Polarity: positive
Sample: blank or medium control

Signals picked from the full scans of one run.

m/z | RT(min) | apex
206.0078 | 3.64 | 1.1e4
238.1183 | 3.64 | 1.1e4
163.0864 | 3.64 | 1.1e4
210.1123 | 3.64 | 1.1e4
266.2321 | 3.64 | 1.0e4
121.0397 | 3.64 | 8.7e3
79.0297 | 3.67 | 5.6e4
248.1695 | 3.67 | 3.9e4
168.1382 | 3.67 | 1.8e4
230.1749 | 3.67 | 1.6e4
139.1117 | 3.67 | 1.1e4
113.1096 | 3.67 | 1.1e4
182.0810 | 3.67 | 1.1e4
132.0808 | 3.67 | 1.0e4
185.6266 | 3.70 | 2.1e4
203.0813 | 3.70 | 1.4e4
182.0924 | 3.70 | 1.3e4
184.0968 | 3.70 | 1.1e4
222.1486 | 3.70 | 1.0e4
128.0454 | 3.70 | 1.0e4
217.0068 | 3.73 | 1.7e4
133.0759 | 3.73 | 1.1e4
101.0601 | 3.73 | 1.0e4
207.1591 | 3.77 | 1.9e4
126.0775 | 3.77 | 1.2e4
199.1693 | 3.77 | 1.1e4
115.1232 | 3.80 | 5.0e4
118.0822 | 3.80 | 3.1e4
193.1698 | 3.80 | 2.1e4
272.1491 | 3.80 | 1.8e4
242.2838 | 3.80 | 1.4e4
92.0621 | 3.80 | 1.4e4
111.0807 | 3.80 | 1.4e4
663.4522 | 3.80 | 1.4e4
107.0607 | 3.80 | 1.4e4
170.0923 | 3.80 | 1.3e4
708.5095 | 3.80 | 1.3e4
167.9859 | 3.80 | 1.2e4
232.1541 | 3.80 | 1.0e4
219.0891 | 3.84 | 2.6e4
127.0737 | 3.84 | 1.7e4
124.0524 | 3.84 | 1.7e4
202.1436 | 3.84 | 1.3e4
150.0661 | 3.84 | 1.3e4
158.0923 | 3.84 | 1.1e4
165.0909 | 3.84 | 8.2e3
125.0962 | 3.87 | 1.6e4
241.1430 | 3.87 | 1.5e4
91.0547 | 3.87 | 1.5e4
133.0990 | 3.90 | 3.7e4
140.0706 | 3.90 | 1.8e4
182.1175 | 3.90 | 1.5e4
150.1276 | 3.90 | 1.1e4
154.0495 | 3.90 | 1.0e4
198.1235 | 3.90 | 8.0e3
267.1587 | 3.94 | 1.4e4
171.1015 | 3.94 | 1.2e4
760.5835 | 3.94 | 1.2e4
159.0763 | 3.94 | 1.1e4
165.0675 | 3.94 | 1.0e4
128.0647 | 3.97 | 2.5e4
127.1118 | 3.97 | 2.1e4
183.1936 | 3.97 | 2.0e4
290.2685 | 3.97 | 1.5e4
115.0756 | 3.97 | 1.2e4
196.0967 | 3.97 | 1.1e4
137.0457 | 4.00 | 2.3e4
245.0971 | 4.00 | 1.5e4
116.0820 | 4.00 | 1.2e4
166.1168 | 4.00 | 1.1e4
251.1850 | 4.00 | 1.1e4
405.1989 | 4.00 | 1.1e4
150.0773 | 4.03 | 1.5e4
199.1692 | 4.03 | 1.5e4
224.1277 | 4.03 | 1.4e4
113.0348 | 4.03 | 1.2e4
184.1080 | 4.06 | 1.5e4
285.1804 | 4.06 | 1.5e4
211.1075 | 4.06 | 1.4e4
125.0346 | 4.06 | 8.8e3
118.0822 | 4.10 | 2.9e4
166.1073 | 4.10 | 2.1e4
316.1748 | 4.10 | 1.7e4
209.1282 | 4.10 | 1.2e4
228.0707 | 4.10 | 1.1e4
288.1924 | 4.10 | 1.1e4
283.1747 | 4.10 | 1.1e4
119.0835 | 4.13 | 3.5e4
120.0907 | 4.13 | 2.6e4
212.1052 | 4.13 | 2.4e4
196.1079 | 4.13 | 1.5e4
332.2061 | 4.13 | 1.5e4
155.0702 | 4.13 | 1.4e4
344.2273 | 4.13 | 1.4e4
95.0859 | 4.13 | 1.2e4
227.1272 | 4.13 | 1.0e4
206.1022 | 4.13 | 1.0e4
118.0908 | 4.16 | 3.0e4
204.1227 | 4.16 | 2.2e4
144.0655 | 4.16 | 1.8e4
89.1159 | 4.16 | 1.3e4
217.0829 | 4.16 | 9.9e3
122.0602 | 4.19 | 1.3e4
180.1382 | 4.19 | 1.1e4
238.1183 | 4.19 | 1.1e4
89.0544 | 4.19 | 1.0e4
239.1276 | 4.19 | 1.0e4
76.0399 | 4.19 | 9.3e3
131.0815 | 4.23 | 3.3e4
212.1052 | 4.23 | 3.2e4
83.0639 | 4.23 | 2.9e4
215.1024 | 4.23 | 2.2e4
225.1344 | 4.23 | 1.9e4
536.1650 | 4.23 | 1.6e4
253.0938 | 4.23 | 1.4e4
190.1436 | 4.23 | 1.3e4
339.3445 | 4.23 | 1.2e4
214.1071 | 4.23 | 9.9e3
118.0911 | 4.26 | 3.3e4
128.0649 | 4.26 | 2.1e4
195.1378 | 4.26 | 2.0e4
162.0760 | 4.26 | 1.5e4
371.0288 | 4.26 | 1.3e4
330.2632 | 4.26 | 1.1e4
197.1647 | 4.26 | 1.1e4
144.0767 | 4.26 | 9.7e3
153.0506 | 4.30 | 4.0e4
136.0505 | 4.30 | 1.9e4
285.1804 | 4.30 | 1.8e4
173.0669 | 4.30 | 1.3e4
256.1539 | 4.30 | 1.2e4
225.1232 | 4.30 | 1.2e4
83.1220 | 4.30 | 9.0e3
245.1492 | 4.30 | 8.9e3
132.0655 | 4.33 | 2.3e4
194.1287 | 4.33 | 2.1e4
196.9947 | 4.33 | 1.8e4
126.0776 | 4.33 | 1.5e4
144.0807 | 4.33 | 1.4e4
304.1749 | 4.33 | 1.4e4
104.0730 | 4.33 | 1.4e4
232.1541 | 4.33 | 1.1e4
359.1354 | 4.33 | 1.0e4
179.1178 | 4.33 | 1.0e4
118.0831 | 4.36 | 3.3e4
181.0970 | 4.36 | 2.1e4
187.1440 | 4.36 | 2.0e4
94.0625 | 4.36 | 1.9e4
204.0109 | 4.36 | 1.7e4
153.0770 | 4.36 | 1.6e4
182.0672 | 4.36 | 1.6e4
227.2114 | 4.36 | 1.5e4
197.1282 | 4.36 | 1.4e4
118.0502 | 4.36 | 1.4e4
166.0461 | 4.36 | 1.4e4
171.9847 | 4.36 | 1.2e4
173.1285 | 4.36 | 1.1e4
124.0835 | 4.36 | 1.0e4
195.1129 | 4.39 | 2.8e4
210.0872 | 4.39 | 1.8e4
251.0672 | 4.39 | 1.2e4
213.1122 | 4.39 | 1.1e4
262.1646 | 4.39 | 8.6e3
103.0506 | 4.42 | 1.4e4
184.1331 | 4.42 | 1.2e4
184.1082 | 4.42 | 1.0e4
171.1204 | 4.46 | 1.3e4
199.1076 | 4.49 | 1.9e4
111.0808 | 4.49 | 1.7e4
203.0815 | 4.49 | 1.6e4
181.1221 | 4.49 | 1.6e4
246.1334 | 4.49 | 1.3e4
158.0559 | 4.49 | 1.3e4
142.0499 | 4.49 | 1.2e4
218.1383 | 4.49 | 1.1e4
212.1275 | 4.49 | 1.0e4
140.1181 | 4.52 | 1.8e4
186.9524 | 4.52 | 1.6e4
216.0988 | 4.52 | 1.3e4
330.2028 | 4.52 | 1.1e4
119.0605 | 4.52 | 1.0e4
212.0842 | 4.55 | 3.0e4
212.0238 | 4.55 | 1.8e4
155.0475 | 4.55 | 1.7e4
227.2115 | 4.55 | 1.6e4
302.1957 | 4.55 | 1.5e4
70.0658 | 4.55 | 9.7e3
133.0760 | 4.55 | 9.3e3
130.0742 | 4.59 | 2.2e4
536.1647 | 4.59 | 1.6e4
245.0973 | 4.59 | 1.3e4
82.0423 | 4.59 | 1.2e4
73.0403 | 4.62 | 2.1e4
218.1022 | 4.62 | 1.5e4
98.0717 | 4.65 | 2.3e4
171.9845 | 4.65 | 1.3e4
167.1066 | 4.65 | 1.3e4
76.0399 | 4.65 | 1.2e4
260.1491 | 4.65 | 1.2e4
339.3448 | 4.65 | 1.1e4
170.0923 | 4.65 | 1.1e4
190.1436 | 4.65 | 1.0e4
105.0679 | 4.65 | 9.9e3
140.0818 | 4.69 | 4.4e4
250.9874 | 4.69 | 2.0e4
166.1168 | 4.69 | 1.8e4
127.0731 | 4.69 | 1.7e4
164.0918 | 4.69 | 1.7e4
173.0921 | 4.69 | 1.5e4
231.1588 | 4.69 | 1.5e4
244.1540 | 4.72 | 1.8e4
211.1327 | 4.72 | 1.3e4
118.0694 | 4.72 | 1.3e4
209.1647 | 4.72 | 1.1e4
284.2943 | 4.72 | 1.1e4
184.1332 | 4.72 | 9.9e3
207.1591 | 4.76 | 1.8e4
229.1990 | 4.76 | 1.5e4
154.0610 | 4.76 | 1.4e4
182.1175 | 4.76 | 1.3e4
131.0564 | 4.76 | 1.2e4
95.0859 | 4.76 | 1.1e4
182.1539 | 4.76 | 8.9e3
120.0809 | 4.79 | 1.9e4
145.0719 | 4.79 | 1.6e4
114.0552 | 4.79 | 1.5e4
225.0867 | 4.79 | 1.3e4
150.0773 | 4.82 | 1.4e4
610.1832 | 4.82 | 1.4e4
242.2838 | 4.82 | 1.3e4
331.9883 | 4.85 | 2.1e4
211.1076 | 4.85 | 1.4e4
107.0607 | 4.85 | 1.4e4
149.0833 | 4.85 | 9.5e3
146.0600 | 4.88 | 2.4e4
134.1176 | 4.88 | 2.1e4
229.1462 | 4.88 | 1.9e4
210.0872 | 4.88 | 1.7e4
118.0906 | 4.91 | 2.6e4
118.0817 | 4.91 | 2.4e4
288.1801 | 4.91 | 1.9e4
124.0525 | 4.91 | 1.9e4
212.1278 | 4.91 | 1.5e4
127.0754 | 4.91 | 1.1e4
164.9705 | 4.95 | 1.4e4
115.0756 | 4.95 | 1.2e4
216.1590 | 4.95 | 1.1e4
125.0346 | 4.95 | 9.2e3
185.6267 | 4.98 | 2.0e4
154.0974 | 4.98 | 1.4e4
235.1802 | 4.98 | 1.1e4
265.1769 | 5.01 | 1.6e4
151.9748 | 5.01 | 1.4e4
405.1991 | 5.01 | 1.4e4
89.0602 | 5.01 | 1.4e4
240.1434 | 5.01 | 1.3e4
147.0552 | 5.01 | 1.3e4
401.2470 | 5.01 | 1.2e4
99.0809 | 5.01 | 9.2e3
156.0403 | 5.05 | 2.3e4
332.3225 | 5.05 | 2.2e4
163.1228 | 5.05 | 1.4e4
197.1282 | 5.05 | 1.3e4
279.0729 | 5.05 | 1.2e4
177.0618 | 5.05 | 1.1e4
91.0588 | 5.08 | 1.8e4
140.0454 | 5.08 | 1.5e4
316.1749 | 5.08 | 1.3e4
112.0893 | 5.11 | 1.2e4
91.0547 | 5.11 | 1.1e4
118.1901 | 5.11 | 9.1e3
118.1228 | 5.15 | 6.2e4
215.0941 | 5.15 | 2.4e4
94.0625 | 5.15 | 1.4e4
113.0348 | 5.15 | 9.6e3
196.1176 | 5.15 | 9.1e3
213.0941 | 5.18 | 3.0e4
212.1055 | 5.18 | 2.9e4
340.1643 | 5.18 | 2.7e4
90.0384 | 5.18 | 2.1e4
202.1437 | 5.18 | 1.4e4
83.0635 | 5.21 | 2.9e4
128.0455 | 5.21 | 1.6e4
158.1368 | 5.21 | 1.6e4
344.2274 | 5.21 | 1.4e4
154.0611 | 5.21 | 1.3e4
226.1071 | 5.24 | 1.5e4
182.1539 | 5.24 | 1.3e4
185.0129 | 5.24 | 9.9e3
196.0968 | 5.24 | 9.4e3
296.2580 | 5.27 | 1.8e4
250.9874 | 5.27 | 1.5e4
216.9790 | 5.27 | 1.4e4
610.1831 | 5.27 | 1.1e4
161.0919 | 5.27 | 1.0e4
166.1073 | 5.31 | 3.1e4
267.1587 | 5.31 | 1.4e4
142.0499 | 5.31 | 1.1e4
119.0926 | 5.31 | 1.1e4
190.1438 | 5.31 | 1.0e4
193.1699 | 5.34 | 1.7e4
111.0808 | 5.34 | 1.5e4
216.1592 | 5.34 | 1.3e4
168.0655 | 5.34 | 1.3e4
164.0917 | 5.34 | 1.3e4
118.0501 | 5.34 | 1.1e4
139.1117 | 5.34 | 1.0e4
336.1799 | 5.34 | 8.8e3
171.1204 | 5.37 | 1.4e4
134.0924 | 5.37 | 1.3e4
89.0602 | 5.37 | 1.1e4
245.0973 | 5.37 | 1.1e4
118.0823 | 5.41 | 4.0e4
212.0867 | 5.41 | 2.8e4
83.0590 | 5.41 | 2.5e4
150.1277 | 5.41 | 1.4e4
332.2062 | 5.41 | 1.0e4
120.0907 | 5.44 | 2.6e4
225.1344 | 5.44 | 1.6e4
215.0080 | 5.44 | 1.5e4
89.1159 | 5.44 | 1.2e4
70.0658 | 5.44 | 1.2e4
86.0718 | 5.44 | 1.1e4
170.0924 | 5.44 | 1.1e4
173.0669 | 5.44 | 1.1e4
101.1077 | 5.47 | 2.4e4
165.0623 | 5.47 | 1.7e4
140.0705 | 5.47 | 1.7e4
107.0608 | 5.47 | 1.5e4
424.1852 | 5.47 | 1.4e4
252.1437 | 5.47 | 1.2e4
133.1335 | 5.51 | 4.6e4
246.1333 | 5.51 | 1.7e4
107.0706 | 5.51 | 1.3e4
154.0974 | 5.51 | 1.2e4
194.1288 | 5.51 | 1.1e4
223.1175 | 5.51 | 9.2e3
212.0841 | 5.54 | 3.1e4
170.1595 | 5.54 | 2.1e4
173.0920 | 5.54 | 2.0e4
162.0760 | 5.54 | 1.8e4
116.1436 | 5.54 | 1.5e4
134.1175 | 5.54 | 1.3e4
97.9916 | 5.54 | 1.3e4
225.1232 | 5.57 | 1.3e4
118.0820 | 5.60 | 3.4e4
183.9925 | 5.60 | 1.7e4
97.0652 | 5.60 | 1.2e4
148.0967 | 5.64 | 8.8e4
92.0711 | 5.64 | 1.9e4
158.0964 | 5.64 | 1.5e4
151.9747 | 5.64 | 1.4e4
213.1121 | 5.64 | 1.4e4
118.0500 | 5.64 | 1.0e4
164.0703 | 5.64 | 1.0e4
171.1204 | 5.64 | 9.9e3
139.0614 | 5.67 | 7.6e4
222.1123 | 5.67 | 3.0e4
154.0610 | 5.67 | 1.5e4
139.0696 | 5.67 | 1.3e4
131.0564 | 5.67 | 1.2e4
115.0756 | 5.67 | 9.7e3
126.1027 | 5.70 | 3.5e4
140.0706 | 5.70 | 1.9e4
164.0917 | 5.70 | 1.7e4
332.3226 | 5.70 | 1.5e4
283.1743 | 5.70 | 1.3e4
90.0933 | 5.70 | 1.3e4
118.0904 | 5.74 | 3.4e4
118.0654 | 5.74 | 2.9e4
186.1600 | 5.74 | 2.3e4
194.1023 | 5.74 | 2.0e4
181.1222 | 5.74 | 1.7e4
86.0718 | 5.74 | 1.4e4
210.0872 | 5.74 | 1.3e4
204.0109 | 5.74 | 1.2e4
165.0909 | 5.74 | 1.1e4
109.0651 | 5.74 | 9.4e3
119.0836 | 5.77 | 3.4e4
246.1701 | 5.77 | 2.0e4
132.0808 | 5.77 | 1.5e4
128.1264 | 5.77 | 1.3e4
196.1079 | 5.77 | 1.2e4
162.0760 | 5.77 | 1.2e4
118.1899 | 5.77 | 1.1e4
419.3152 | 5.77 | 9.2e3
164.1069 | 5.80 | 1.7e4
144.0807 | 5.80 | 1.6e4
127.1118 | 5.80 | 1.5e4
176.0778 | 5.80 | 1.5e4
227.2114 | 5.80 | 1.4e4
261.1594 | 5.80 | 1.2e4
211.1076 | 5.80 | 1.2e4
663.4525 | 5.80 | 1.0e4
83.0583 | 5.84 | 2.4e4
213.1595 | 5.84 | 1.7e4
204.1229 | 5.84 | 1.1e4
124.0410 | 5.87 | 1.9e4
114.0552 | 5.87 | 1.7e4
98.0605 | 5.87 | 1.2e4
